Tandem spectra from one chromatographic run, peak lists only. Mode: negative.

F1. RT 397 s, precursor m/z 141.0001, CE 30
m/z,intensidade
133.373,0.93
124.967,0.89
118.436,0.81
103.573,0.87
83.818,0.79
78.849,1.00
73.280,0.88

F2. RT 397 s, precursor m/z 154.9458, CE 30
m/z,intensidade
154.946,1.00
145.371,0.01
92.523,0.01
85.994,0.01
72.991,0.08

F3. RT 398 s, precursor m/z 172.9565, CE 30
m/z,intensidade
172.956,0.21
154.946,1.00
76.968,0.02

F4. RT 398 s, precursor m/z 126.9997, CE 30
m/z,intensidade
122.482,0.79
121.215,0.73
89.613,0.75
73.444,1.00

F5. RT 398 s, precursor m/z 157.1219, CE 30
m/z,intensidade
157.122,1.00
139.074,0.04
113.925,0.78
113.096,0.04
98.937,0.22
93.052,0.15
80.954,0.03
75.007,0.17

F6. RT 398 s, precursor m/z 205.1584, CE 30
m/z,intensidade
205.158,1.00
203.178,0.02
89.518,0.01

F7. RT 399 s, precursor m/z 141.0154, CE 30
m/z,intensidade
121.522,0.99
82.326,1.00
79.476,0.93

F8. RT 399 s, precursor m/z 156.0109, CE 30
m/z,intensidade
156.011,1.00
92.049,0.46
79.979,0.03
78.972,0.02

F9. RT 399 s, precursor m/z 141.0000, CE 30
m/z,intensidade
123.974,0.91
121.583,0.99
120.961,0.98
70.488,1.00

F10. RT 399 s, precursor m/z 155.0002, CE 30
m/z,intensidade
152.452,0.24
124.335,0.23
72.991,1.00

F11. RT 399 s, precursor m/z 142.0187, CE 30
m/z,intensidade
131.596,0.93
131.339,1.00
99.442,0.92
89.618,0.87
74.043,0.79
71.593,0.88

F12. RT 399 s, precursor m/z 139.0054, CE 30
m/z,intensidade
139.005,0.25
124.765,0.04
114.001,0.05
96.958,1.00
81.443,0.05

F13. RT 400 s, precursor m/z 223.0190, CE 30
m/z,intensidade
203.179,0.06
141.016,1.00
93.585,0.05

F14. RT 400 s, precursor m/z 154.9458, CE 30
m/z,intensidade
154.946,1.00
149.591,0.01
131.448,0.02
130.618,0.01
110.753,0.01
92.484,0.01
72.991,0.07

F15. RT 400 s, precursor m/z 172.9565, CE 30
m/z,intensidade
172.956,0.21
154.946,1.00
76.968,0.02

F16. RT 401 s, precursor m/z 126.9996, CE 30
m/z,intensidade
108.545,1.00

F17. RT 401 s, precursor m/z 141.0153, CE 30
m/z,intensidade
111.608,1.00
97.027,0.94

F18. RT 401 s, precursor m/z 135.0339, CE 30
m/z,intensidade
125.599,0.96
102.202,1.00

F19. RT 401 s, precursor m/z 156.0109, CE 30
m/z,intensidade
156.011,1.00
92.049,0.48
79.980,0.04
78.972,0.02

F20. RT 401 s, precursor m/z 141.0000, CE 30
m/z,intensidade
89.488,1.00

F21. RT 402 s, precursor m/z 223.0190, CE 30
m/z,intensidade
201.566,0.07
141.015,1.00
93.346,0.04
91.382,0.05

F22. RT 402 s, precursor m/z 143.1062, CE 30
m/z,intensidade
143.106,1.00
84.086,0.43

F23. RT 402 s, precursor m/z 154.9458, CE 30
m/z,intensidade
154.946,1.00
149.503,0.01
125.593,0.02
117.203,0.01
76.323,0.01
72.991,0.07
70.628,0.01

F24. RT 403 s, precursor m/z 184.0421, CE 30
m/z,intensidade
184.042,1.00
166.031,0.08
120.949,0.02
94.979,0.02
91.983,0.02
88.917,0.03
76.968,0.05

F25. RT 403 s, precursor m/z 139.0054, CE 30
m/z,intensidade
139.005,0.28
97.040,0.05
96.958,1.00

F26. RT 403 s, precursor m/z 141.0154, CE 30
m/z,intensidade
125.714,0.95
104.606,0.96
89.442,0.99
76.985,0.95
71.144,1.00

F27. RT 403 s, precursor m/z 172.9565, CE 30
m/z,intensidade
172.956,0.18
154.946,1.00

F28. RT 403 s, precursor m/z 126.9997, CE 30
m/z,intensidade
115.047,0.96
85.086,0.83
84.751,0.92
82.401,1.00

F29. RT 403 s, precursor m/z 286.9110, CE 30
m/z,intensidade
232.923,1.00
214.913,0.04
154.947,0.03
138.154,0.02
128.140,0.02

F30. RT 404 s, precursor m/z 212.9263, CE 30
m/z,intensidade
157.014,0.14
156.011,0.10
149.115,1.00
148.112,0.07
147.099,0.50
142.004,0.21
141.000,0.15
137.046,0.10
136.042,0.14
93.052,0.20
92.049,0.14

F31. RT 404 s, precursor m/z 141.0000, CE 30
m/z,intensidade
73.579,1.00

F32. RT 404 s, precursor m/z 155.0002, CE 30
m/z,intensidade
115.854,0.22
72.992,1.00

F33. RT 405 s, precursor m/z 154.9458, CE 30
m/z,intensidade
154.946,1.00
109.187,0.01
101.757,0.01
72.991,0.07

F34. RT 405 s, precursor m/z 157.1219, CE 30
m/z,intensidade
157.122,1.00
155.011,0.03
114.932,0.03
113.925,0.65
113.096,0.03
98.937,0.15
96.054,0.03
94.076,0.02
93.052,0.10
89.023,0.04
75.007,0.10

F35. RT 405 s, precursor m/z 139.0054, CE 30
m/z,intensidade
139.005,0.25
108.595,0.05
96.959,1.00
73.775,0.05

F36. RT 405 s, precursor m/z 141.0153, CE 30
m/z,intensidade
95.859,0.90
91.312,1.00
73.045,0.98

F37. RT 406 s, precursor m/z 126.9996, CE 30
m/z,intensidade
112.055,0.81
97.083,0.96
91.089,1.00
87.021,0.89
86.909,0.82
84.029,0.80
83.069,0.85
79.020,0.89
72.927,0.83
70.080,0.92

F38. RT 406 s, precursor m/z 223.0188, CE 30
m/z,intensidade
203.179,0.05
141.015,1.00
140.981,0.05
139.982,0.04

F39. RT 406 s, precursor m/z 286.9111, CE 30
m/z,intensidade
232.924,1.00
225.585,0.03
214.914,0.04
199.448,0.03
199.431,0.03
154.945,0.02
81.275,0.02

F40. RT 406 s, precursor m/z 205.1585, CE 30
m/z,intensidade
205.158,1.00
203.183,0.02
122.732,0.02
87.805,0.01

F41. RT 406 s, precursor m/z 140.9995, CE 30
m/z,intensidade
124.650,0.86
118.065,0.82
114.411,1.00
96.833,0.88
71.529,0.81

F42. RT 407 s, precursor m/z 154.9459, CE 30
m/z,intensidade
154.946,1.00
151.955,0.01
72.991,0.05
71.032,0.01

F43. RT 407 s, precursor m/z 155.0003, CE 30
m/z,intensidade
149.939,0.22
124.909,0.21
122.896,0.21
72.991,1.00

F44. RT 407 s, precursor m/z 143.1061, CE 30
m/z,intensidade
143.107,1.00
141.153,0.22
134.845,0.24
116.024,0.27
86.064,0.22
70.034,0.22

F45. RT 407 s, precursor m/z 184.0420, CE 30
m/z,intensidade
184.042,1.00
166.031,0.09
119.937,0.02
84.021,0.02
76.968,0.04
74.984,0.02

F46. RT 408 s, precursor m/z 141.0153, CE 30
m/z,intensidade
102.426,1.00
90.056,0.91
70.659,0.97

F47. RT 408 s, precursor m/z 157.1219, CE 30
m/z,intensidade
157.122,1.00
113.925,0.87
98.937,0.19
96.975,0.03
93.052,0.06
89.023,0.04
75.007,0.16

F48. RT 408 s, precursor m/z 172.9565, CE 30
m/z,intensidade
172.956,0.20
154.946,1.00

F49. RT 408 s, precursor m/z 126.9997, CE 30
m/z,intensidade
122.491,0.98
118.013,0.89
109.284,0.87
85.454,1.00

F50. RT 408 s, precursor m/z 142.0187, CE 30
m/z,intensidade
134.410,1.00
112.666,0.93
97.171,0.84

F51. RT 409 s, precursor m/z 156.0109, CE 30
m/z,intensidade
156.011,1.00
92.049,0.47
79.980,0.04
78.972,0.03

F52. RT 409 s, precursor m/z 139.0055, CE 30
m/z,intensidade
139.006,0.31
129.689,0.04
107.002,0.04
96.959,1.00
91.418,0.04

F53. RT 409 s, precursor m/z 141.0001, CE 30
m/z,intensidade
132.212,0.92
86.193,1.00
75.188,0.82
72.147,0.86

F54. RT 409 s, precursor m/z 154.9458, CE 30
m/z,intensidade
154.946,1.00
147.536,0.01
135.552,0.01
109.369,0.01
104.366,0.01
103.411,0.01
74.107,0.01
72.991,0.07

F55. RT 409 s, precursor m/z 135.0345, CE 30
m/z,intensidade
80.236,1.00

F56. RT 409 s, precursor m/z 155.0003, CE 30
m/z,intensidade
150.337,0.45
120.787,0.42
120.761,0.50
109.566,0.40
82.375,0.48
72.991,1.00

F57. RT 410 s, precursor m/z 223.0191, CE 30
m/z,intensidade
185.112,0.05
141.887,0.04
141.015,1.00
124.984,0.04

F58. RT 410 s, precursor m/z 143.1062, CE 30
m/z,intensidade
143.106,0.36
143.035,0.17
143.023,1.00

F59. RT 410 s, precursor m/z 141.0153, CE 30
m/z,intensidade
96.055,1.00
75.511,1.00

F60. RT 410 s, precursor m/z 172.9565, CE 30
m/z,intensidade
172.956,0.19
154.946,1.00

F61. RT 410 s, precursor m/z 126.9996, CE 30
m/z,intensidade
112.941,0.88
110.983,1.00
79.105,0.83

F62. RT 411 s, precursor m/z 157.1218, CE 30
m/z,intensidade
157.122,1.00
113.925,0.65
98.937,0.16
93.052,0.05
89.023,0.03
75.007,0.12

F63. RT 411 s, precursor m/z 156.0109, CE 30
m/z,intensidade
156.011,1.00
92.049,0.45
79.979,0.02
78.972,0.02

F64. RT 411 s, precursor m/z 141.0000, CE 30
m/z,intensidade
122.676,1.00
94.379,0.97

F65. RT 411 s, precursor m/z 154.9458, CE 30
m/z,intensidade
154.946,1.00
98.231,0.01
95.751,0.01
84.938,0.01
72.991,0.03

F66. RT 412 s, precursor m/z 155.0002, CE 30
m/z,intensidade
115.904,0.23
105.026,0.23
72.991,1.00

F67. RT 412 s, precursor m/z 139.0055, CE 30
m/z,intensidade
139.006,0.24
134.208,0.07
96.959,1.00
95.127,0.06

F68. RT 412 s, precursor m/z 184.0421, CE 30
m/z,intensidade
184.042,1.00
166.031,0.09
94.979,0.02
76.968,0.02

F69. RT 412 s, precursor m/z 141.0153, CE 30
m/z,intensidade
138.651,1.00
79.392,0.94
78.073,0.80
76.797,0.94

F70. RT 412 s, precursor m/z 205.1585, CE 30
m/z,intensidade
205.159,1.00
203.189,0.02
147.685,0.01
98.384,0.02
88.859,0.01
77.174,0.01

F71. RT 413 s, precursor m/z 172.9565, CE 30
m/z,intensidade
172.956,0.21
154.946,1.00

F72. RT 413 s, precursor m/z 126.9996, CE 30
m/z,intensidade
120.127,0.95
118.919,0.84
118.084,0.96
110.886,0.98
98.056,1.00
92.035,0.96
91.061,0.89
86.042,0.99
81.028,0.77
74.905,0.77
72.996,0.78
70.970,0.88
70.884,0.79

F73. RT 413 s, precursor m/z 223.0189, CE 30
m/z,intensidade
203.178,0.07
141.015,1.00
122.153,0.04
116.971,0.05

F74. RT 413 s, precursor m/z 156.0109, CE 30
m/z,intensidade
156.011,1.00
92.049,0.47
79.979,0.05
78.972,0.01

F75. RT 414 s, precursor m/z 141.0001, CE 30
m/z,intensidade
118.147,0.97
72.791,0.97
72.611,1.00

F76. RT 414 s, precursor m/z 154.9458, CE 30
m/z,intensidade
154.946,1.00
77.069,0.01
72.991,0.07

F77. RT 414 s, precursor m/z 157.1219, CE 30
m/z,intensidade
157.122,1.00
143.098,0.03
113.925,0.85
113.096,0.03
104.901,0.03
98.938,0.21
93.129,0.03
93.052,0.06
75.007,0.13

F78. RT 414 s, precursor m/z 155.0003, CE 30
m/z,intensidade
111.356,0.19
107.275,0.18
74.566,0.20
72.991,1.00

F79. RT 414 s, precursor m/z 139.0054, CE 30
m/z,intensidade
139.005,0.23
130.482,0.05
116.096,0.05
96.958,1.00
88.151,0.05
80.541,0.05
77.211,0.05

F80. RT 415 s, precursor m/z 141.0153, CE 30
m/z,intensidade
128.130,0.98
82.073,1.00

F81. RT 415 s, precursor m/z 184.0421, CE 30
m/z,intensidade
184.042,1.00
166.032,0.10
94.979,0.03
76.968,0.03

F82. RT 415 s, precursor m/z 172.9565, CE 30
m/z,intensidade
172.956,0.21
154.946,1.00

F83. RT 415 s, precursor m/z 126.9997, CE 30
m/z,intensidade
110.747,0.80
102.086,1.00

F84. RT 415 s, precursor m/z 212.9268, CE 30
m/z,intensidade
157.014,0.17
156.011,0.11
149.115,1.00
148.112,0.07
147.099,0.46
142.003,0.18
141.000,0.14
137.045,0.09
136.042,0.14
93.052,0.17
92.049,0.14

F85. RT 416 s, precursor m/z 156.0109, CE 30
m/z,intensidade
156.011,1.00
92.049,0.47
79.980,0.03
78.972,0.02

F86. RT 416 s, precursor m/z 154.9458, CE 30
m/z,intensidade
154.946,1.00
92.653,0.01
75.857,0.01
72.991,0.03
71.216,0.01

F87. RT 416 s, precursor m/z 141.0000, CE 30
m/z,intensidade
128.911,0.78
94.374,1.00

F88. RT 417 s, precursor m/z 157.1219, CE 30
m/z,intensidade
157.122,1.00
113.925,0.75
98.938,0.27
96.975,0.03
93.053,0.06
89.023,0.04
75.007,0.13

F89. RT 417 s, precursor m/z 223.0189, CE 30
m/z,intensidade
141.051,0.04
141.015,1.00
131.940,0.04
126.959,0.03
99.005,0.04
97.876,0.03

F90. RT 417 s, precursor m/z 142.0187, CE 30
m/z,intensidade
142.040,1.00

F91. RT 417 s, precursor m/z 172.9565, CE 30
m/z,intensidade
172.956,0.20
154.946,1.00

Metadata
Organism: Homo sapiens
Instrument: Thermo Q Exactive Plus Orbitrap
Time: time point 4
Material: jejunum lumen supernatant
Method: CSH, negative mode
This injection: factor: Time point 4
Dataset: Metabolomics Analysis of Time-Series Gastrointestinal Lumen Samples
